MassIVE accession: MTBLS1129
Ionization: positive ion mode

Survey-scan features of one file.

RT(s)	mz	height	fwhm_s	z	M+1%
120	600.346	1.6e4	2	1	30
120	546.805	6.3e3	2	2	53
120	601.767	5.6e3	2	2	57
120	622.326	5.0e3	2	-	-
121	381.702	2.3e4	2	2	37
121	241.981	3.6e4	2	-	-
121	88.953	2.2e4	1	-	-
121	273.955	1.2e4	24	-	-
121	88.022	9.2e3	1	-	-
121	141.000	9.2e3	33	-	-
121	280.098	8.6e3	1	-	-
121	416.214	8.1e3	2	-	-
121	77.038	7.5e3	2	-	-
121	221.091	7.2e3	2	-	-
122	630.344	7.8e3	2	-	-
122	154.990	5.7e3	174	-	-
122	370.729	5.2e3	2	-	-
122	118.122	5.2e3	21	-	-
122	315.678	5.0e4	2	2	30
122	427.224	2.4e4	2	-	-
122	430.228	1.4e4	2	-	-
122	334.648	9.2e3	2	2	33
122	326.145	5.2e3	2	-	-
122	517.260	4.8e3	2	1	28
122	236.073	6.5e3	8	-	-
123	185.022	6.8e3	72	-	-
123	255.598	1.4e4	2	-	-
123	438.741	9.6e3	2	2	47
123	247.128	4.8e3	2	-	-
123	137.045	6.1e3	2	-	-
124	311.124	8.9e3	2	1	16
124	358.697	5.8e3	2	-	-
124	295.128	9.8e3	2	1	19
124	355.197	7.4e3	3	1	31
125	160.987	1.2e4	60	-	-
125	395.906	1.1e4	2	3	69
125	272.933	5.6e3	13	-	-
125	257.979	5.5e3	3	-	-
125	360.199	5.2e3	3	-	-
125	427.141	1.1e4	2	-	-
125	469.724	5.2e3	2	-	-
126	290.945	6.0e3	119	-	-
126	172.309	2.8e4	2	-	-
126	320.856	4.8e3	2	3	62
127	258.064	2.4e4	2	-	-
127	242.100	1.9e4	2	-	-
127	233.077	1.4e4	2	-	-
127	150.049	8.6e3	2	2	19
127	138.542	8.4e3	2	-	-
127	202.107	7.5e3	1	-	-
127	129.536	7.0e3	2	-	-
127	299.092	6.5e3	2	-	-
127	195.123	1.9e4	2	-	-
127	217.369	1.0e4	1	-	-
127	117.039	6.4e3	2	-	-
127	276.075	6.4e3	2	-	-
127	279.670	5.0e3	2	-	-
127	449.207	5.4e3	2	-	-
128	252.074	1.7e4	1	-	-
128	310.175	5.9e3	2	-	-
129	521.272	6.7e3	2	2	56
129	406.200	6.0e3	2	-	-
129	442.228	5.5e3	3	-	-
129	247.128	2.7e4	2	-	-
129	347.849	9.6e3	2	3	64
129	450.263	8.9e3	2	2	46
129	461.250	7.1e3	2	2	30
129	424.193	7.0e3	2	2	49
129	201.123	5.7e3	2	-	-
130	257.979	5.5e3	3	-	-
130	431.534	9.8e3	2	3	64
130	635.803	8.5e3	2	2	62
130	263.154	5.0e3	3	2	35
130	267.169	4.8e3	2	-	-
131	329.201	7.9e3	2	-	-
131	390.208	7.6e3	3	3	69
131	218.151	5.5e3	70	-	-
131	128.019	1.3e4	103	-	-
131	349.145	1.0e4	2	2	39
131	408.885	6.2e3	2	3	68
132	543.621	7.0e3	2	3	86
132	345.198	5.7e3	2	2	36
132	389.237	1.2e4	2	-	-
132	207.110	1.0e4	2	-	-
132	543.955	5.1e3	3	3	71
132	201.044	8.4e3	2	-	-
133	334.161	2.7e4	2	1	25
133	403.565	9.5e3	2	-	-
133	403.894	5.7e3	2	-	-
133	334.827	5.0e3	3	-	-
133	482.759	2.5e4	2	2	52
133	593.328	1.8e4	2	1	29
133	446.259	1.8e4	2	1	22
133	316.143	1.5e4	2	2	28
133	233.159	1.2e4	3	-	-
133	228.100	6.2e3	2	-	-
133	373.201	5.1e3	2	-	-
134	517.260	4.1e4	2	1	18
134	630.343	1.4e4	2	1	23
134	256.459	1.3e4	2	3	39
134	213.158	5.2e3	2	-	-
134	384.185	2.7e4	2	2	34
134	729.412	2.0e4	2	1	32
134	356.205	8.3e3	3	2	36
134	302.195	3.6e4	2	1	14
134	485.358	9.9e3	2	1	29
134	472.754	7.8e3	3	2	54
135	70.013	4.7e3	82	-	-
135	142.976	2.2e4	24	-	-
136	391.228	3.4e4	2	3	61
136	266.648	7.4e3	2	-	-
136	586.341	7.0e3	2	2	55
136	229.152	1.2e4	3	-	-
136	270.191	5.4e3	1	-	-
136	112.978	1.1e4	122	-	-
137	476.757	1.6e4	2	2	47
137	318.176	1.2e4	2	3	54
137	139.018	8.6e3	116	-	-
137	462.223	8.2e3	3	1	24
137	553.955	5.4e3	2	3	91
137	326.099	4.9e3	2	-	-
137	255.942	1.1e4	3	-	-
137	475.750	6.8e3	2	2	67
137	181.071	6.6e3	2	-	-
137	500.922	1.5e4	2	3	69
137	446.260	1.2e4	5	-	-
138	340.685	1.9e4	3	2	36
138	359.656	5.2e3	3	2	43
138	647.286	5.1e3	2	2	69
138	298.097	4.4e4	2	1	13
138	239.149	1.3e4	1	-	-
138	136.062	1.3e4	2	-	-
138	636.298	6.9e3	2	2	70
138	279.092	6.8e3	11	-	-
138	277.103	5.1e3	2	-	-
138	544.056	8.7e3	2	-	-
138	543.807	7.1e3	2	-	-
138	272.933	6.2e3	23	-	-
138	382.207	5.9e3	2	2	41
138	588.820	5.5e3	3	-	-
138	320.080	5.5e3	2	-	-
138	364.955	5.4e3	2	2	34
138	477.257	1.1e4	3	3	64
138	570.806	6.4e3	2	2	111
138	165.046	6.0e3	17	-	-
138	375.187	4.7e3	4	-	-
139	569.322	8.0e3	2	-	-
139	569.069	6.8e3	2	2	75
139	393.204	5.0e3	3	-	-
139	551.561	9.8e3	2	-	-
139	551.310	8.0e3	2	2	71
139	734.743	5.1e3	2	3	122
140	348.176	1.0e4	2	1	19
140	434.570	7.8e3	2	3	65
140	485.356	5.1e4	2	1	25
140	243.184	2.6e4	2	2	28
140	229.155	1.6e4	4	-	-
140	306.039	1.1e4	2	1	12
140	447.131	9.9e3	2	-	-
140	284.068	8.1e3	2	-	-
140	373.000	7.3e3	2	-	-
140	341.011	5.1e3	2	-	-
140	159.092	4.6e4	2	-	-
140	143.073	4.6e4	1	-	-
140	188.318	4.5e4	2	-	-
140	117.058	4.0e4	2	-	-
140	132.081	3.7e4	2	1	10
140	115.055	3.2e4	2	1	13
140	289.049	2.7e4	2	-	-
140	142.065	2.3e4	2	-	-
140	130.064	1.9e4	2	1	15
140	243.044	1.2e4	2	-	-
140	160.075	9.5e3	2	-	-
140	586.298	7.0e3	2	-	-
140	586.548	6.1e3	2	-	-
140	91.054	5.5e3	2	-	-
141	622.328	3.1e4	2	1	6
141	622.074	2.1e4	2	2	97
141	498.063	1.6e4	2	-	-
141	261.143	1.5e4	2	-	-
141	497.863	1.3e4	2	-	-
141	498.264	1.0e4	3	-	-
141	622.828	1.0e4	3	-	-
141	279.089	9.7e3	2	-	-
141	442.989	9.0e3	3	2	50
141	590.653	8.3e3	1	3	57
141	631.817	7.1e3	3	-	-
141	498.464	5.4e3	3	-	-
141	505.653	5.3e3	3	-	-
141	443.245	7.2e3	2	-	-
141	416.749	6.0e3	1	-	-
141	590.313	1.9e4	3	-	-
141	258.182	1.0e4	1	-	-
141	472.252	4.9e3	3	-	-
142	590.061	1.1e4	2	2	87
142	640.083	8.7e3	3	-	-
142	639.836	7.8e3	3	2	94
142	708.363	7.2e3	2	2	44
142	472.451	6.9e3	2	-	-
142	439.240	5.8e3	3	3	73
142	590.815	5.1e3	2	-	-
142	472.654	4.7e3	2	-	-
142	566.887	5.6e3	2	-	-
142	708.106	4.8e3	2	2	122
142	386.630	4.8e4	2	2	30
142	543.315	1.3e4	2	1	30
142	378.639	6.8e3	2	2	46
142	405.601	6.6e3	2	-	-
142	367.655	6.5e3	2	2	36
143	297.169	2.8e4	2	1	8
143	410.227	5.4e3	2	-	-
143	475.505	1.1e4	2	-	-
143	633.334	8.6e3	3	3	102
143	577.262	7.9e3	2	-	-
143	718.041	7.1e3	2	3	120
143	114.091	5.7e3	2	-	-
143	475.251	1.1e4	3	2	65
143	658.837	5.6e3	6	1	36
143	281.113	5.4e3	3	-	-
143	682.041	1.1e4	2	3	125
143	534.624	6.3e3	2	-	-
143	400.971	5.3e3	2	2	44
144	509.608	6.5e3	2	3	66
144	438.258	5.7e3	3	-	-
144	528.772	5.2e3	2	2	72
144	437.261	4.1e4	2	2	46
144	692.045	1.6e4	2	3	113
144	448.258	6.0e3	2	-	-
144	459.242	5.9e3	2	2	42
144	529.024	4.9e3	2	2	32
144	456.237	4.9e3	2	2	58
144	565.040	5.6e3	2	-	-
144	564.792	5.0e3	2	2	67
145	590.302	1.7e4	2	-	-
145	590.053	1.2e4	2	2	79
145	561.287	5.5e3	2	2	59
145	360.682	4.8e3	2	-	-
145	442.557	3.8e4	2	3	69
145	332.173	6.0e3	2	-	-
145	362.188	5.1e3	2	-	-
145	390.187	5.1e3	2	-	-
145	437.570	5.1e3	2	3	70
145	455.206	4.9e3	2	3	64
146	547.622	1.9e4	2	-	-
146	718.305	1.3e4	2	1	31
146	378.632	1.3e4	2	2	35
146	558.291	7.7e3	3	-	-
146	601.315	5.3e3	3	-	-
146	572.288	1.0e4	3	3	71
146	326.170	9.5e3	2	2	38
146	429.722	5.8e3	2	-	-
146	558.036	5.6e3	3	2	90
146	283.175	2.1e4	2	1	13
146	533.865	6.1e3	2	-	-
146	429.468	5.8e3	2	2	49
146	667.078	5.2e3	2	2	41
146	534.065	5.1e3	2	-	-
147	686.317	1.2e4	2	-	-
147	362.636	7.8e3	2	-	-
147	529.792	6.4e3	2	-	-
147	527.784	6.0e3	2	2	46
147	155.154	2.0e4	2	1	10
147	504.935	1.2e4	2	3	88
147	517.301	7.3e3	2	-	-
147	571.296	5.5e3	3	-	-
147	316.211	1.0e4	2	-	-
147	403.891	8.6e3	2	3	56
147	278.126	5.1e3	2	-	-
147	605.326	4.8e3	2	-	-
148	239.966	5.7e3	31	-	-
148	622.314	4.9e3	4	2	58
148	547.952	4.9e4	2	3	83
148	434.876	1.2e4	2	3	78
148	560.596	9.5e3	2	3	85
148	651.809	8.2e3	2	2	65
148	821.420	7.1e3	3	2	92
148	420.952	6.8e3	2	-	-
148	447.521	5.3e3	3	3	72
148	118.122	4.7e3	3	-	-
149	461.249	1.0e4	2	3	68
149	471.201	9.0e3	2	3	68
149	420.701	8.5e3	2	2	32
149	691.366	4.9e3	2	-	-
149	458.557	2.3e4	2	-	-
149	301.120	1.0e4	3	1	13
149	471.206	9.2e3	3	3	66
149	687.326	9.1e3	2	1	42
149	491.753	5.7e3	3	-	-
149	477.561	4.6e4	2	3	67
149	458.886	1.5e4	2	3	45
149	490.211	1.3e4	2	3	77
149	367.909	6.8e3	2	2	25
149	368.159	5.0e3	2	-	-
149	715.834	1.2e4	2	2	70
149	424.898	1.1e4	2	-	-
149	384.771	1.1e4	2	2	51
149	494.623	5.9e3	2	3	79
149	350.875	5.7e3	1	3	78
150	505.264	2.5e4	3	3	76
150	174.021	1.0e4	2	-	-
150	571.627	8.0e3	3	3	78
150	522.291	6.2e3	1	2	54
150	771.870	5.1e3	3	2	85
150	757.388	4.9e3	2	-	-
150	760.883	1.4e4	3	2	76
150	779.855	7.2e3	3	2	73
150	520.238	1.7e4	3	3	93
150	438.914	1.1e4	2	3	64
150	460.242	5.1e3	2	-	-
151	269.126	2.5e4	2	-	-
151	188.070	9.8e3	2	-	-
151	247.144	6.8e3	2	-	-
151	344.182	5.8e3	2	-	-
151	257.975	5.0e3	4	-	-
151	198.940	1.6e4	1	-	-
151	259.993	8.8e3	2	-	-
151	167.012	1.7e4	94	-	-
151	585.374	9.3e3	2	1	34
151	364.185	6.8e3	3	-	-
152	120.080	1.1e4	2	-	-
152	279.092	7.3e3	9	-	-
152	392.679	4.7e4	2	2	31
152	392.930	3.7e4	2	-	-
152	517.908	1.3e4	2	3	88
152	535.881	1.2e4	2	3	71
152	784.344	1.0e4	2	2	80
152	402.415	8.6e3	2	-	-
152	776.357	6.9e3	2	2	80
152	488.283	6.2e3	3	1	28
152	388.933	6.0e3	2	-	-
152	388.683	6.0e3	4	2	73
152	617.322	6.0e3	1	-	-
152	530.554	5.6e3	2	3	93
152	417.244	5.1e3	3	-	-
152	295.128	1.9e4	2	1	16
153	396.874	4.8e4	2	3	57
153	594.803	1.2e4	2	2	67
153	409.523	6.6e3	2	3	68
153	820.905	5.7e3	2	2	86
153	472.791	5.3e3	1	2	61
153	195.087	4.8e3	2	-	-
153	130.159	1.2e4	2	-	-
153	560.253	5.9e3	2	3	94
153	263.138	5.7e3	3	-	-
153	327.201	3.1e4	2	-	-
153	344.227	2.1e4	2	1	13
153	156.041	7.7e3	90	-	-
153	272.936	6.5e3	5	-	-
153	365.157	5.5e3	2	-	-
154	637.309	8.8e3	3	3	91
154	481.223	8.9e3	2	2	45
154	519.248	5.3e3	3	2	49
154	255.945	1.4e4	101	-	-
154	653.319	1.0e4	2	-	-
154	644.636	6.0e3	3	3	92
154	346.141	5.2e3	2	-	-
154	378.160	4.7e3	2	-	-
155	547.759	1.1e4	2	2	68
155	372.219	6.3e3	4	2	44
155	463.910	5.4e3	2	3	87
155	358.198	1.9e4	2	-	-
155	491.750	1.7e4	2	2	41
155	526.298	1.2e4	2	-	-
155	472.290	8.0e3	3	2	58
155	165.046	5.5e3	5	-	-
155	526.042	1.0e4	2	2	67
156	583.279	2.3e4	2	2	57
156	246.170	1.3e4	2	-	-
156	459.989	1.2e4	2	2	60
156	460.240	1.1e4	2	-	-
156	401.836	7.8e3	3	3	74
156	612.979	6.5e3	2	3	97
156	718.928	5.1e3	2	-	-
156	629.320	4.8e3	3	-	-
156	345.201	4.7e3	2	-	-
156	627.997	5.3e3	3	-	-
156	719.070	4.7e3	2	-	-
156	660.775	2.3e4	2	-	-
156	660.921	2.1e4	2	-	-
156	452.730	1.5e4	3	1	22
156	456.233	1.2e4	2	2	45
156	621.323	1.1e4	2	-	-
156	710.507	1.0e4	2	-	-
156	661.203	9.2e3	2	-	-
156	670.922	9.0e3	2	-	-
156	671.071	8.5e3	3	-	-
156	578.179	8.2e3	2	2	49
156	771.238	7.9e3	3	-	-
156	660.490	7.6e3	3	1	26
156	679.065	7.4e3	2	-	-
156	679.211	7.1e3	2	-	-
156	578.557	6.9e3	2	-	-
156	627.832	6.5e3	2	3	77
156	770.404	6.3e3	2	1	63
156	924.676	5.8e3	3	-	-
156	679.355	5.7e3	2	-	-
156	715.355	5.4e3	2	-	-
156	710.078	4.4e4	2	-	-
156	709.937	4.1e4	2	-	-
156	710.220	3.4e4	2	-	-
